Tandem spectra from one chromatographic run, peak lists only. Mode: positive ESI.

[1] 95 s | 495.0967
Mz: [361.060,245.032,227.022,343.046,209.011,362.063,191.001,263.043,246.035,344.047]
abundance: [100,85,40,25,23,22,13,11,8,3]

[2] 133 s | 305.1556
Mz: [305.157,136.074,110.072,267.104,120.076,86.096,156.078,151.007,239.117]
abundance: [100,12,10,6,6,5,5,5,5]

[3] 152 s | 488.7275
Mz: [120.080,255.143,343.206,175.117,458.235,121.083,177.102,344.212,276.132,86.097]
abundance: [100,34,21,13,13,11,9,8,7,7]

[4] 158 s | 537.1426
Mz: [241.037,223.026,371.080,205.016,259.048,242.041,372.083,389.089,224.030,260.052]
abundance: [100,68,46,26,20,11,10,10,7,3]

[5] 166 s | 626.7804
Mz: [624.034,623.030,173.128,541.006,542.007,201.122,625.030,189.122,284.124,414.232]
abundance: [100,60,21,14,10,10,9,8,8,8]

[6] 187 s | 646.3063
Mz: [230.112,272.159,213.085,254.147,231.114,215.137,217.081,86.097,346.126,201.121]
abundance: [100,18,16,11,10,10,10,9,9,8]

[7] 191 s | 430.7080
Mz: [203.080,86.096,157.075,329.106,159.088,204.085,130.064,201.122,215.137,312.076]
abundance: [100,46,43,20,19,15,14,11,10,10]

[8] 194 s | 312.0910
Mz: [120.080,139.048,121.038,121.082,103.055,95.086,120.012,166.084]
abundance: [100,49,22,10,8,6,5,5]

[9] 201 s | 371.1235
Mz: [166.084,148.072,228.029,120.081,167.087,149.077,106.064,136.075,86.098,166.055]
abundance: [100,49,12,9,9,6,6,5,4,4]

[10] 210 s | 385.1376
Mz: [180.099,124.073,120.078,181.102,159.091,303.167,110.067,260.056,138.089,136.075]
abundance: [100,18,17,9,4,3,3,3,3,3]

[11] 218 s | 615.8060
Mz: [186.120,284.119,397.202,193.078,369.209,496.271,86.096,155.078,478.257,214.114]
abundance: [100,86,44,42,22,22,20,19,18,18]

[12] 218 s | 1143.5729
Mz: [1143.573,930.465,397.202,931.468,496.269,625.310,284.119,709.376,610.310,1038.531]
abundance: [100,61,31,26,22,19,19,17,16,13]

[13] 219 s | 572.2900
Mz: [284.119,186.120,397.202,369.208,155.078,169.094,496.270,173.125,141.099,214.114]
abundance: [100,87,49,27,25,19,19,17,17,16]

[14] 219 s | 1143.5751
Mz: [1143.574,930.464,397.202,931.466,496.269,284.119,625.311,610.310,709.377,1038.532]
abundance: [100,68,33,30,27,21,21,18,18,15]

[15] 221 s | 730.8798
Mz: [229.150,230.153,652.295,728.317,581.259,136.073,653.297,70.065,524.242,215.134]
abundance: [100,15,13,9,7,6,4,4,4,4]

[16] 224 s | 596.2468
Mz: [462.260,337.247,126.020,463.262,319.239,227.139,335.231,208.060,338.251,209.129]
abundance: [100,87,56,34,33,30,23,23,22,21]

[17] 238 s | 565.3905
Mz: [565.389,563.353,86.096,175.116,120.078,129.100,484.293,562.259,217.127,102.053]
abundance: [100,14,10,7,5,5,5,5,5,4]

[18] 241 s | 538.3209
Mz: [148.001,502.254,484.243,503.257,520.263,536.227,284.118,86.097,180.098,120.078]
abundance: [100,23,16,12,11,11,10,8,8,7]

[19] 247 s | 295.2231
Mz: [285.155,164.068,271.140,211.119,124.075,136.074,283.140,212.125,110.058,225.134]
abundance: [100,46,42,37,34,33,31,31,29,26]

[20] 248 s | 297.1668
Mz: [285.155,124.074,211.119,136.074,125.082,110.058,283.142,212.125,164.069,271.137]
abundance: [100,59,45,38,30,30,25,25,25,22]

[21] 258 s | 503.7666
Mz: [159.089,213.154,86.096,120.079,327.200,234.120,185.163,130.063,160.093,262.117]
abundance: [100,24,23,20,18,18,18,17,17,13]

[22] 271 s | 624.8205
Mz: [622.022,623.025,540.000,477.983,558.011,475.987,393.965]
abundance: [100,17,12,4,4,2,2]

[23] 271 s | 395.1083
Mz: [107.049,339.228,165.016,255.062,321.218,257.149,277.192,231.134,213.124,171.115]
abundance: [100,97,70,56,53,45,43,36,30,27]

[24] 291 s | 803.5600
Mz: [341.244,359.254,342.247,360.258,355.260,373.270,323.234,377.265,412.301,343.250]
abundance: [100,48,25,12,10,8,6,5,5,3]

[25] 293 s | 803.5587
Mz: [341.243,359.253,342.248,360.257,355.257,323.232,373.270,377.266,412.297,343.251]
abundance: [100,48,26,13,8,6,5,5,5,3]

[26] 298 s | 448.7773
Mz: [447.237,429.225,355.260,159.114,149.129,411.217,147.113,430.233,337.247,446.270]
abundance: [100,33,24,16,11,11,10,9,9,9]

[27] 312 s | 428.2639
Mz: [355.260,373.270,356.261,374.272,147.113,161.128,411.216,419.241,245.149,247.164]
abundance: [100,77,24,20,17,17,17,15,13,13]

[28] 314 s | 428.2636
Mz: [355.259,373.270,356.262,411.217,147.115,419.247,135.115,401.230,215.177,213.161]
abundance: [100,57,33,16,13,13,11,10,10,10]

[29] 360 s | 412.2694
Mz: [357.275,358.278,149.130,215.177,247.166,161.128,135.113,395.222,121.099,261.181]
abundance: [100,22,16,16,15,13,12,12,12,12]

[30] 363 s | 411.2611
Mz: [355.258,337.248,357.274,238.250,213.159,147.114,338.250,319.240,159.113,121.099]
abundance: [100,71,60,55,46,37,26,26,24,23]

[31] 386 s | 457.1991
Mz: [313.270,314.273,282.276,155.008,315.275,98.982,283.279,290.282,173.019,239.235]
abundance: [100,33,18,15,6,4,4,4,3,3]

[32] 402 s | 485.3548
Mz: [485.355,419.177,313.271,401.161,98.982,383.155,437.179,150.100,149.091,483.340]
abundance: [100,6,5,3,2,2,2,2,2,2]

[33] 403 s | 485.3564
Mz: [485.355,419.177,313.270,401.161,437.188,150.097,121.100,98.984,471.344,420.195]
abundance: [100,4,3,2,2,2,2,1,1,1]

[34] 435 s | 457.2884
Mz: [455.330,457.287,115.035,165.090,363.282,95.085]
abundance: [100,26,7,6,4,2]

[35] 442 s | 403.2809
Mz: [151.073,205.121,191.100,152.077,177.086,123.078,133.102,327.182,135.114,173.095]
abundance: [100,19,13,10,7,6,4,4,4,3]

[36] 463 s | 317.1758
Mz: [317.174,128.986,149.061,203.056,245.096,146.995,110.974]
abundance: [100,13,11,10,9,8,7]

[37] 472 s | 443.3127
Mz: [151.073,165.089,191.103,205.119,177.089,206.121,152.078,109.099,149.096,95.084]
abundance: [100,51,44,43,13,10,9,8,7,7]

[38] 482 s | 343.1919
Mz: [343.191,183.028,211.062,110.977,165.017,123.008]
abundance: [100,8,6,6,5,5]

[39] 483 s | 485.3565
Mz: [485.356,321.273,322.277,483.342,451.297,187.069,482.363,186.062]
abundance: [100,21,4,2,1,1,1,1]

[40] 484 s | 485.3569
Mz: [485.356,321.274,322.277,483.340,187.071,186.063]
abundance: [100,35,7,2,2,1]

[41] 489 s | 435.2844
Mz: [177.089,137.057,169.024,191.103,112.998,149.093,163.075,150.101,192.108,190.129]
abundance: [100,92,41,36,33,18,15,14,12,10]

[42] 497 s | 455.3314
Mz: [455.330,341.303,169.022,165.090,112.997]
abundance: [100,16,14,9,7]

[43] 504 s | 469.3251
Mz: [469.325,187.035,319.260,172.048,467.310,188.038,173.056,320.263,213.085,205.045]
abundance: [100,54,22,11,9,6,6,6,6,5]

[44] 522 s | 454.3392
Mz: [454.338,165.089,172.046,413.339,305.285,149.094,123.117,191.101,203.103]
abundance: [100,38,26,9,8,6,6,6,6]

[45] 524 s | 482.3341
Mz: [479.351,482.338,203.067,480.350,470.339]
abundance: [100,82,46,46,30]

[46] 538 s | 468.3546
Mz: [468.354,186.064,305.278,204.074,306.283,165.088,187.066,450.351,188.077]
abundance: [100,13,9,4,2,1,1,1,1]

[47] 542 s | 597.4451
Mz: [597.445,595.433,345.281,318.214,151.074,418.370,131.086,331.303,219.134,259.207]
abundance: [100,61,17,11,8,7,7,6,6,6]

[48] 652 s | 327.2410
Mz: [233.898,220.867,228.893,261.893,238.878,235.894,210.883,115.962,251.907,215.889]
abundance: [100,57,54,45,44,41,38,37,36,34]

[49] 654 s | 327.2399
Mz: [233.900,235.893,261.891,238.876,251.909,220.868,228.893,243.884,215.887,210.882]
abundance: [100,55,52,52,48,46,42,40,39,35]

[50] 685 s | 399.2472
Mz: [352.678,278.079,262.049,353.179,353.675,191.140,344.664,280.079,147.115,271.108]
abundance: [100,44,39,36,29,13,11,11,11,10]

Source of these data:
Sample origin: Mus musculus
MS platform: impact
Sample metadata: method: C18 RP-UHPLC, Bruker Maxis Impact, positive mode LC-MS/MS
